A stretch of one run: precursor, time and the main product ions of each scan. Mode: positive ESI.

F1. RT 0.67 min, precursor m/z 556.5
420.5 : 100 / 352.4 : 29 / 430.5 : 15 / 488.4 : 9 / 556.6 : 6 / 226.6 : 4

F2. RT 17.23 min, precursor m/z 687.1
496.0 : 100 / 339.9 : 54 / 410.9 : 11 / 312.0 : 6

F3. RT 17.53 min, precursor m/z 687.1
496.0 : 100 / 339.8 : 55 / 411.0 : 16 / 348.3 : 5 / 627.4 : 5

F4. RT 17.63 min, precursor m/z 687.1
495.9 : 100 / 339.9 : 53 / 410.9 : 11 / 312.0 : 8

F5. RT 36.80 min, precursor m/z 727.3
727.3 : 100 / 610.1 : 2

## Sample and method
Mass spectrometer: LCQ Classic
Preparation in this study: Cyanobacterial extracts fractionated into nine fractions by polarity; LC-MS/MS on an LCQ Classic.
Material: carmabin
Run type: standard
Title: Molecular networking as a dereplication strategy-Figure 3
